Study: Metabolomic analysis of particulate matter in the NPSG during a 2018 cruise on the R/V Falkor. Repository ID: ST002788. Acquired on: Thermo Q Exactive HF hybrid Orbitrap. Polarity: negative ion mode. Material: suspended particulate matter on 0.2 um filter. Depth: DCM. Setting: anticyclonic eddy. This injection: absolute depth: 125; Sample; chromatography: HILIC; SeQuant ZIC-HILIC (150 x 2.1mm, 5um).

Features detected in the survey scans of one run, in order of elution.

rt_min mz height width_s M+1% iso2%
5.83 158.007 1.0e5 19 - -
5.83 205.159 9.3e4 6 - -
5.85 131.035 4.5e5 9 - -
5.85 243.087 1.8e5 43 - -
5.86 61.010 1.5e5 16 - -
5.86 299.114 1.5e5 25 - -
5.86 403.197 1.1e5 6 - -
5.86 162.041 8.9e4 5 - -
5.88 61.027 2.5e5 6 - -
5.88 205.108 1.3e5 27 - -
5.88 225.113 1.2e5 30 - -
5.88 321.156 1.0e5 14 - -
5.88 105.935 9.8e4 8 - -
5.88 433.244 8.9e4 7 - -
5.89 373.187 1.4e5 79 - -
5.89 74.024 1.3e5 8 - -
5.89 167.034 9.0e4 6 - -
5.91 359.171 1.1e5 9 - -
5.92 131.035 6.7e5 6 - -
5.92 121.051 6.3e5 9 - -
5.92 120.056 6.2e5 4 - -
5.92 171.067 5.7e5 11 - -
5.92 130.040 5.6e5 8 - -
5.92 157.051 5.5e5 4 - -
5.92 118.040 5.0e5 8 - -
5.92 147.066 3.5e5 5 - -
5.92 173.082 3.1e5 22 - -
5.92 151.062 1.9e5 25 - -
5.92 139.016 1.3e5 18 - -
5.92 100.039 1.1e5 14 - -
5.94 61.003 2.8e5 6 - -
5.94 134.981 1.1e5 13 - -
5.94 112.985 7.3e4 13 - -
5.95 169.086 2.0e5 19 - -
5.95 194.905 1.3e5 12 - -
5.97 199.061 1.0e5 14 - -
5.97 143.034 8.8e4 27 - -
5.98 60.869 5.9e5 9 - -
5.98 146.071 2.2e5 9 - -
5.98 229.144 1.8e5 20 - -
5.98 357.192 8.1e4 16 - -
6.00 169.050 9.0e4 6 - -
6.01 263.114 2.6e5 61 - -
6.01 144.056 2.2e5 5 - -
6.01 95.983 9.1e4 4 - -
6.03 343.176 1.2e5 9 - -
6.04 97.065 4.0e5 253 - -
6.06 299.150 1.8e5 70 - -
6.06 225.113 1.1e5 10 - -
6.06 205.159 9.7e4 8 - -
6.06 122.966 8.8e4 7 - -
6.07 150.055 1.1e5 59 - -
6.07 96.984 9.6e4 15 - -
6.07 283.119 8.3e4 8 - -
6.10 259.083 1.1e5 14 - -
6.10 313.130 1.1e5 7 - -
6.12 227.331 2.3e5 51 - -
6.14 92.024 6.8e5 4 - -
6.14 68.013 6.2e5 4 - -
6.14 65.013 6.2e5 5 - -
6.14 82.040 6.0e5 5 - -
6.14 66.009 5.8e5 3 - -
6.14 65.997 5.8e5 5 - -
6.14 82.029 5.5e5 5 - -
6.14 136.051 5.5e5 4 - -
6.14 148.051 4.9e5 5 - -
6.14 105.045 4.7e5 13 - -
6.14 81.045 4.1e5 6 - -
6.14 123.055 4.1e5 7 - -
6.14 133.051 3.9e5 5 - -
6.14 118.040 3.8e5 5 - -
6.14 124.051 3.6e5 5 - -
6.14 110.035 3.4e5 4 - -
6.14 122.035 3.4e5 4 - -
6.14 111.055 3.0e5 4 - -
6.14 189.077 2.7e5 36 - -
6.14 98.024 2.6e5 24 - -
6.14 95.024 2.6e5 5 - -
6.14 108.019 2.5e5 7 - -
6.14 96.056 2.3e5 16 - -
6.14 191.092 1.6e5 77 - -
6.14 97.040 1.5e5 4 - -
6.14 189.113 1.2e5 40 - -
6.14 167.070 9.4e4 10 - -
6.17 172.976 1.3e5 8 - -
6.18 114.019 1.9e5 22 - -
6.20 78.918 1.5e5 68 - -
6.20 185.118 1.2e5 16 - -
6.20 170.996 1.0e5 23 - -
6.20 77.968 1.0e5 10 - -
6.20 299.114 8.4e4 14 - -
6.21 247.082 1.4e5 36 - -
6.21 229.072 1.1e5 8 - -
6.21 199.061 1.0e5 6 - -
6.23 123.044 7.9e4 14 - -
6.23 122.060 7.8e4 10 - -
6.24 92.024 7.0e5 4 - -
6.24 123.055 5.1e5 4 - -
6.24 134.035 5.0e5 5 - -
6.24 163.062 4.8e5 5 - -
